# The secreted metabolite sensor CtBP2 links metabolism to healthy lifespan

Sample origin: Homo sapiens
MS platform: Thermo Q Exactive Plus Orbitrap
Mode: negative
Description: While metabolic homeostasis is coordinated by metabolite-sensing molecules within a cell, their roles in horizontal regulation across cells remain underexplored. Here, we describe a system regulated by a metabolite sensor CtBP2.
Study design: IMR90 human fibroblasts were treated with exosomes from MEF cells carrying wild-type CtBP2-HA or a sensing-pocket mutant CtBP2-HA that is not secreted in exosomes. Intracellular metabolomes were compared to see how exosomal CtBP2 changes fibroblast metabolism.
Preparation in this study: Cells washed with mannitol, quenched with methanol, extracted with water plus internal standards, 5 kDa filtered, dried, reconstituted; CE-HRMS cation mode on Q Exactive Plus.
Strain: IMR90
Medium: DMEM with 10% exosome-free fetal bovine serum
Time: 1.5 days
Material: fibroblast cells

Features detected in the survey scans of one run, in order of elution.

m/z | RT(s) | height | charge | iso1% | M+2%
873.593 | 656 | 1.0e4 | 2 | 61 | -
606.528 | 656 | 1.0e4 | 2 | 38 | -
730.577 | 656 | 9.0e3 | - | - | -
443.046 | 656 | 8.9e3 | - | - | -
451.520 | 656 | 8.3e3 | - | - | -
310.009 | 656 | 7.7e3 | - | - | -
587.495 | 656 | 7.7e3 | - | - | -
771.525 | 656 | 7.1e3 | - | - | -
557.540 | 656 | 6.8e3 | 2 | 58 | -
1020.558 | 656 | 6.6e3 | 2 | 74 | -
77.003 | 656 | 6.5e3 | - | - | -
836.097 | 656 | 5.8e3 | 2 | 86 | -
768.576 | 656 | 5.3e3 | - | - | -
810.023 | 656 | 5.2e3 | 2 | 74 | -
843.137 | 656 | 5.9e4 | 1 | 18 | 7
606.026 | 656 | 3.3e4 | 1 | 12 | -
240.986 | 656 | 2.9e4 | 2 | 38 | -
681.088 | 656 | 2.5e4 | 2 | 41 | -
760.534 | 656 | 2.5e4 | 1 | 14 | -
211.025 | 656 | 2.2e4 | - | - | -
422.061 | 656 | 1.6e4 | - | - | -
835.594 | 656 | 1.4e4 | 1 | 35 | -
624.559 | 656 | 1.4e4 | - | - | -
120.981 | 656 | 1.3e4 | - | - | -
884.584 | 656 | 1.1e4 | - | - | -
737.617 | 656 | 9.8e3 | 2 | 56 | -
915.040 | 656 | 9.4e3 | - | - | -
971.570 | 656 | 8.3e3 | - | - | -
752.993 | 656 | 8.2e3 | - | - | -
953.039 | 656 | 7.8e3 | - | - | -
933.571 | 656 | 6.9e3 | - | - | -
81.122 | 656 | 5.7e3 | - | - | -
979.111 | 656 | 5.6e3 | - | - | -
923.082 | 656 | 5.4e3 | - | - | -
799.032 | 656 | 5.3e3 | - | - | -
896.508 | 656 | 5.1e3 | 1 | 36 | -
575.570 | 656 | 4.6e3 | - | - | -
730.076 | 657 | 1.5e5 | 1 | 13 | 5
828.053 | 657 | 4.0e4 | 1 | 14 | 8
941.114 | 657 | 2.9e4 | 1 | 16 | -
704.003 | 657 | 1.9e4 | 1 | 15 | -
779.065 | 657 | 1.5e4 | - | - | -
722.535 | 657 | 1.1e4 | - | - | -
877.043 | 657 | 6.3e3 | - | - | -
1039.089 | 657 | 6.3e3 | - | - | -
606.073 | 657 | 5.4e3 | - | - | -
704.505 | 657 | 5.4e3 | 2 | 52 | -
779.566 | 657 | 5.2e3 | - | - | -
403.053 | 657 | 4.9e3 | - | - | -
281.480 | 657 | 4.6e3 | - | - | -
617.018 | 658 | 1.0e5 | 1 | 9 | 4
395.037 | 658 | 1.8e4 | - | - | -
673.547 | 658 | 1.8e4 | 1 | 11 | -
210.035 | 658 | 9.1e3 | - | - | -
666.006 | 658 | 6.7e3 | - | - | -
493.014 | 658 | 6.3e3 | - | - | -
125.361 | 658 | 5.6e3 | - | - | -
555.994 | 658 | 5.3e3 | - | - | -
300.458 | 658 | 5.0e3 | - | - | -
541.022 | 658 | 4.8e3 | - | - | -
828.554 | 658 | 4.5e3 | 2 | 125 | -
844.160 | 658 | 4.5e3 | - | - | -
405.982 | 658 | 1.3e5 | - | - | -
714.994 | 658 | 3.0e4 | - | - | -
184.001 | 658 | 2.7e4 | - | - | -
633.123 | 658 | 1.8e4 | 1 | 25 | -
75.561 | 658 | 1.6e4 | - | - | -
140.024 | 658 | 7.2e3 | - | - | -
281.978 | 658 | 6.2e3 | - | - | -
329.987 | 658 | 5.8e3 | - | - | -
422.087 | 659 | 1.8e5 | 1 | 16 | 4
210.540 | 659 | 5.8e4 | 2 | 17 | -
152.534 | 659 | 1.8e4 | - | - | -
76.970 | 659 | 1.2e4 | - | - | -
731.099 | 659 | 1.1e4 | - | - | -
306.076 | 659 | 9.4e3 | - | - | -
520.064 | 659 | 2.2e4 | 1 | 17 | -
601.935 | 659 | 1.6e4 | - | - | -
465.982 | 659 | 1.0e4 | - | - | -
618.041 | 659 | 8.2e3 | - | - | -
386.016 | 659 | 5.3e3 | - | - | -
693.997 | 660 | 1.4e4 | 1 | 16 | -
699.912 | 660 | 6.4e3 | - | - | -
176.936 | 660 | 3.3e4 | - | - | -
716.017 | 660 | 7.0e3 | 1 | 29 | -
791.974 | 660 | 5.2e3 | - | - | -
236.902 | 660 | 5.2e3 | - | - | -
390.900 | 661 | 3.6e4 | - | - | -
75.561 | 661 | 2.1e4 | - | - | -
488.877 | 661 | 1.4e4 | - | - | -
610.799 | 661 | 1.3e4 | - | - | -
512.822 | 661 | 8.0e3 | - | - | -
334.879 | 661 | 7.0e3 | - | - | -
494.969 | 661 | 5.8e3 | - | - | -
586.854 | 661 | 5.2e3 | - | - | -
444.972 | 661 | 8.6e3 | - | - | -
75.437 | 662 | 4.9e3 | - | - | -
94.981 | 662 | 3.9e4 | - | - | -
176.936 | 663 | 2.4e4 | - | - | -
300.950 | 663 | 6.4e3 | - | - | -
680.919 | 663 | 9.5e3 | - | - | -
281.972 | 664 | 5.4e3 | 2 | 28 | -
1018.876 | 664 | 5.0e3 | - | - | -
251.961 | 664 | 7.1e3 | - | - | -
555.994 | 664 | 5.6e3 | - | - | -
678.914 | 665 | 2.0e5 | 1 | 12 | -
966.930 | 665 | 7.4e4 | 1 | 22 | 10
241.478 | 665 | 7.0e4 | 2 | 31 | -
602.919 | 665 | 1.8e4 | 1 | 18 | -
700.896 | 665 | 9.4e3 | - | - | -
403.992 | 665 | 9.0e3 | - | - | -
75.437 | 665 | 7.8e3 | - | - | -
120.742 | 665 | 6.2e3 | - | - | -
564.951 | 665 | 5.9e3 | 1 | 28 | -
289.961 | 665 | 5.0e3 | - | - | -
504.943 | 665 | 2.6e4 | - | - | -
776.892 | 665 | 1.6e4 | 1 | 9 | -
493.945 | 665 | 1.2e4 | - | - | -
200.994 | 665 | 1.2e4 | - | - | -
323.028 | 665 | 8.5e3 | - | - | -
1024.432 | 665 | 5.9e3 | - | - | -
1015.918 | 665 | 4.8e3 | - | - | -
542.934 | 665 | 4.5e3 | - | - | -
158.925 | 666 | 2.5e4 | - | - | -
920.899 | 666 | 8.6e3 | - | - | -
969.888 | 666 | 6.8e3 | - | - | -
874.869 | 667 | 6.2e3 | - | - | -
176.936 | 667 | 2.8e4 | - | - | -
94.981 | 668 | 4.0e4 | - | - | -
76.970 | 668 | 1.7e4 | - | - | -
216.928 | 668 | 8.1e3 | - | - | -
236.023 | 669 | 1.7e4 | - | - | -
96.968 | 669 | 5.1e3 | - | - | -
108.996 | 670 | 3.7e4 | - | - | -
137.040 | 670 | 5.0e3 | - | - | -
174.947 | 671 | 4.3e4 | - | - | -
176.936 | 671 | 3.8e4 | - | - | -
275.088 | 671 | 3.0e4 | 1 | 11 | -
373.065 | 671 | 5.3e3 | - | - | -
76.970 | 672 | 1.6e4 | - | - | -
98.974 | 673 | 7.2e3 | - | - | -
75.009 | 673 | 4.5e3 | - | - | -
108.996 | 674 | 3.6e4 | - | - | -
96.960 | 674 | 9.8e3 | - | - | -
94.981 | 675 | 4.8e4 | - | - | -
261.073 | 676 | 2.3e4 | 1 | 10 | -
171.006 | 676 | 8.1e3 | - | - | -
284.978 | 676 | 5.9e3 | - | - | -
168.991 | 677 | 5.3e4 | - | - | -
181.072 | 677 | 3.3e4 | - | - | -
266.967 | 677 | 3.2e4 | - | - | -
338.988 | 677 | 1.5e4 | - | - | -
436.965 | 677 | 1.1e4 | - | - | -
364.944 | 678 | 3.8e4 | 1 | 5 | 3
462.921 | 678 | 1.8e4 | - | - | -
382.955 | 678 | 5.3e3 | - | - | -
560.898 | 678 | 8.3e3 | - | - | -
207.012 | 678 | 4.9e3 | - | - | -
76.970 | 679 | 1.7e4 | - | - | -
561.943 | 679 | 5.3e3 | - | - | -
154.947 | 679 | 4.9e3 | - | - | -
280.468 | 679 | 7.7e3 | - | - | -
216.928 | 680 | 1.0e4 | - | - | -
108.996 | 681 | 3.4e4 | - | - | -
96.960 | 681 | 8.9e3 | - | - | -
429.020 | 681 | 8.1e3 | - | - | -
181.072 | 681 | 3.6e4 | - | - | -
312.999 | 683 | 3.0e4 | 1 | 10 | 13
87.009 | 683 | 5.9e3 | - | - | -
108.996 | 683 | 4.0e4 | - | - | -
176.936 | 683 | 3.9e4 | - | - | -
76.970 | 683 | 1.6e4 | - | - | -
98.974 | 683 | 1.0e4 | - | - | -
410.976 | 683 | 5.7e3 | - | - | -
158.925 | 684 | 1.1e4 | - | - | -
181.072 | 686 | 4.5e4 | - | - | -
98.974 | 687 | 7.3e3 | - | - | -
166.066 | 687 | 4.7e3 | - | - | -
94.981 | 688 | 4.5e4 | - | - | -
423.161 | 688 | 5.0e3 | - | - | -
75.562 | 688 | 2.0e4 | - | - | -
332.021 | 688 | 6.9e3 | - | - | -
158.925 | 689 | 1.0e4 | - | - | -
96.960 | 689 | 1.0e4 | - | - | -
176.936 | 690 | 3.8e4 | - | - | -
174.947 | 690 | 3.6e4 | - | - | -
280.960 | 690 | 2.0e4 | - | - | -
76.970 | 690 | 1.8e4 | - | - | -
562.927 | 690 | 1.7e4 | 1 | 13 | -
291.945 | 690 | 9.0e3 | 2 | 22 | -
660.904 | 690 | 4.9e3 | - | - | -
261.073 | 692 | 3.0e4 | 1 | 12 | -
75.562 | 693 | 2.0e4 | - | - | -
275.088 | 693 | 4.8e3 | - | - | -
308.978 | 694 | 9.2e3 | - | - | -
254.913 | 695 | 8.0e3 | - | - | -
338.988 | 696 | 5.6e3 | - | - | -
182.075 | 696 | 4.7e3 | - | - | -
176.936 | 696 | 3.6e4 | - | - | -
98.974 | 697 | 7.0e3 | - | - | -
